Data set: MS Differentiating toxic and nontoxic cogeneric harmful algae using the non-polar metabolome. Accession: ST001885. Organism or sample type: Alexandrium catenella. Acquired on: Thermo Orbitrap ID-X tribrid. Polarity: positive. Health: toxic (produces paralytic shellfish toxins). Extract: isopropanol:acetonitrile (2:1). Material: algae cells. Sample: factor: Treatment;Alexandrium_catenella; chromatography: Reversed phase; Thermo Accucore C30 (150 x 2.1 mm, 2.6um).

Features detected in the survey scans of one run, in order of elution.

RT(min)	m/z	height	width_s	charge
7.13	974.838	5.5e5	3	-
7.14	1032.880	7.5e5	7	-
7.14	931.722	6.2e5	3	-
7.15	1857.396	1.5e6	6	1
7.15	917.741	1.4e6	2	-
7.15	1724.406	1.2e6	2	-
7.15	1832.385	9.7e5	3	-
7.15	1781.366	9.0e5	6	1
7.15	1182.948	8.3e5	4	1
7.16	1734.290	1.7e6	5	-
7.16	1299.032	1.5e6	5	1
7.16	1680.323	7.4e5	2	-
7.16	1750.421	5.6e5	2	-
7.17	948.786	4.6e6	6	1
7.17	173.448	2.4e6	4	-
7.17	928.739	1.2e6	4	1
7.17	1798.421	1.1e6	3	1
7.17	1006.828	8.5e5	6	-
7.17	1708.275	7.9e5	4	-
7.18	942.776	3.4e6	2	1
7.18	595.472	1.9e6	4	1
7.18	848.677	1.8e6	3	1
7.18	968.791	1.5e6	5	-
7.18	969.795	1.5e6	4	-
7.18	569.456	1.4e6	3	-
7.18	945.610	1.1e6	4	1
7.18	894.247	9.4e5	4	-
7.18	903.727	9.0e5	5	-
7.18	1823.435	9.0e5	4	1
7.18	879.232	8.7e5	3	-
7.18	880.222	5.4e5	3	-
7.19	942.755	3.9e6	5	1
7.19	914.706	3.6e6	3	-
7.19	962.781	2.6e6	4	1
7.19	1735.293	2.5e6	5	1
7.19	798.661	2.1e6	6	1
7.19	1760.305	1.6e6	4	1
7.19	982.750	1.3e6	4	1
7.19	1457.109	7.9e5	2	-
7.19	587.410	7.3e5	4	-
7.19	1850.842	6.6e5	6	-
7.19	908.625	5.7e5	5	-
7.19	914.775	5.4e5	10	-
7.19	1006.843	5.0e5	8	-
7.19	927.719	1.4e6	7	1
7.19	1797.419	1.2e6	3	-
7.19	889.768	1.1e6	3	-
7.19	1809.391	9.9e5	3	-
7.19	1068.349	7.6e5	3	-
7.19	1093.825	7.1e5	3	-
7.19	907.621	5.4e5	5	-
7.20	864.765	4.9e6	3	1
7.20	838.750	2.4e6	3	1
7.20	1034.817	2.1e6	3	1
7.20	1024.854	2.0e6	6	1
7.20	1419.127	1.3e6	3	1
7.20	990.833	5.4e5	3	-
7.20	760.645	4.8e5	3	-
7.21	959.731	3.1e6	4	1
7.21	1883.412	1.9e6	2	1
7.21	1008.802	1.8e6	4	1
7.21	1048.833	1.5e6	2	1
7.21	933.716	1.3e6	6	-
7.21	1038.869	1.2e6	3	1
7.21	279.159	1.1e6	9	-
7.21	985.747	7.3e5	5	-
7.21	1233.365	5.9e5	3	-
7.22	1229.346	2.8e6	3	1
7.22	1042.786	2.8e6	3	-
7.22	992.849	1.2e6	4	-
7.22	1022.817	1.1e6	3	1
7.22	969.694	8.6e5	2	-
7.22	922.199	7.0e5	3	-
7.22	943.679	6.4e5	6	1
7.22	1070.817	6.2e5	3	-
7.22	869.721	4.5e5	3	-
7.22	1515.443	4.4e5	3	-
7.22	1244.362	4.4e5	2	-
7.22	1007.868	4.1e5	3	-
7.23	1407.138	1.7e6	4	1
7.23	824.677	1.5e6	6	1
7.23	1377.079	7.7e5	3	-
7.23	1890.380	6.3e5	4	-
7.23	1501.968	6.2e5	3	-
7.24	912.765	2.9e6	6	1
7.24	800.716	2.8e6	3	1
7.24	922.771	2.7e6	6	1
7.24	922.786	2.5e6	3	1
7.24	906.776	1.3e6	6	1
7.24	843.648	1.2e6	3	1
7.24	894.754	4.3e5	6	-
7.25	867.648	4.4e6	4	1
7.25	908.770	4.1e6	3	1
7.25	1886.430	2.2e6	4	1
7.25	1860.416	1.5e6	3	-
7.25	982.808	8.7e5	7	-
7.25	856.703	8.4e5	3	1
7.25	1365.090	7.8e5	5	1
7.25	957.786	7.5e5	2	-
7.25	744.654	6.1e5	3	-
7.25	372.319	5.7e5	4	-
7.25	961.651	4.6e5	2	1
7.25	917.723	4.5e5	5	-
7.25	1810.401	4.3e5	4	-
7.26	964.797	2.5e6	9	1
7.26	900.708	2.4e6	5	1
7.26	915.717	2.1e6	3	-
7.26	1738.321	1.7e6	3	1
7.26	1764.336	1.6e6	3	1
7.26	1707.350	1.6e6	3	1
7.26	897.754	9.6e5	3	-
7.26	760.622	6.8e5	3	-
7.26	845.723	6.7e5	4	-
7.26	1683.350	6.1e5	4	1
7.26	921.831	5.8e5	5	-
7.26	882.719	5.8e5	3	1
7.26	957.796	5.4e5	3	-
7.26	1022.875	5.4e5	5	-
7.27	908.734	2.0e6	3	1
7.27	850.692	1.8e6	4	1
7.27	788.708	6.6e5	4	-
7.27	905.743	4.9e5	4	-
7.27	597.488	4.2e5	3	-
7.28	868.760	2.5e6	3	1
7.28	842.745	2.1e6	3	1
7.28	876.708	2.1e6	4	1
7.28	946.844	1.8e6	3	1
7.28	1632.323	1.4e6	2	-
7.28	886.750	1.2e6	4	1
7.28	1657.335	1.2e6	3	1
7.28	867.705	1.1e6	4	1
7.28	1008.859	1.0e6	5	1
7.28	967.815	8.1e5	5	-
7.28	860.734	5.6e5	6	-
7.28	819.707	5.0e5	3	-
7.28	968.770	4.8e5	4	-
7.29	932.828	3.7e6	4	1
7.29	762.661	3.2e6	4	1
7.29	1376.952	2.8e6	4	1
7.29	906.812	2.4e6	3	1
7.29	882.755	2.3e6	4	1
7.29	890.781	1.5e6	5	1
7.29	920.828	1.1e6	3	-
7.29	1452.983	1.0e6	4	1
7.29	1861.424	7.5e5	7	-
7.29	909.637	7.2e5	5	-
7.29	1006.807	7.2e5	6	-
7.29	841.690	6.5e5	4	-
7.29	1024.781	6.4e5	6	1
7.29	1325.027	6.1e5	3	1
7.29	956.827	5.6e5	3	1
7.29	842.724	5.5e5	3	-
7.29	810.719	4.8e5	4	-
7.29	982.843	4.8e5	4	-
7.29	1549.125	4.8e5	7	1
7.29	994.798	4.7e5	3	-
7.30	1074.848	4.2e6	3	1
7.30	995.710	3.1e6	3	1
7.30	791.616	2.2e6	4	1
7.30	1421.153	1.9e6	3	1
7.30	1019.789	1.7e6	2	1
7.30	1862.431	1.5e6	3	1
7.30	992.791	1.4e6	5	-
7.30	896.770	1.4e6	5	1
7.30	1018.786	1.3e6	2	-
7.30	774.661	9.3e5	4	1
7.30	1911.444	7.8e5	3	1
7.30	698.630	7.4e5	3	-
7.30	832.740	7.3e5	4	-
7.30	994.845	7.1e5	3	-
7.30	998.781	6.6e5	6	-
7.30	982.786	5.1e5	3	-
7.30	936.765	4.6e6	7	1
7.30	478.389	3.6e6	13	-
7.30	980.828	9.4e5	6	1
7.31	1124.864	4.1e6	3	1
7.31	1045.725	3.4e6	3	1
7.31	764.677	3.0e6	3	1
7.31	1068.801	2.4e6	3	1
7.31	1006.843	1.8e6	6	1
7.31	834.755	1.5e6	4	1
7.31	824.713	1.4e6	3	1
7.31	492.405	1.4e6	13	-
7.31	962.781	1.3e6	6	1
7.31	1379.106	1.0e6	3	1
7.31	1020.859	9.9e5	4	1
7.31	838.729	9.6e5	3	-
7.31	944.740	8.1e5	6	-
7.31	952.739	7.2e5	4	-
7.31	754.635	6.0e5	3	1
7.31	1096.833	5.7e5	2	-
7.31	1142.367	5.6e5	3	-
7.31	817.632	5.4e5	7	-
7.32	1402.967	1.0e6	4	1
7.32	848.770	9.6e5	3	1
7.32	993.795	8.7e5	5	-
7.32	1143.368	8.3e5	4	1
7.32	1319.379	8.2e5	2	-
7.32	1416.031	6.5e5	5	1
7.32	1317.379	5.2e5	2	1
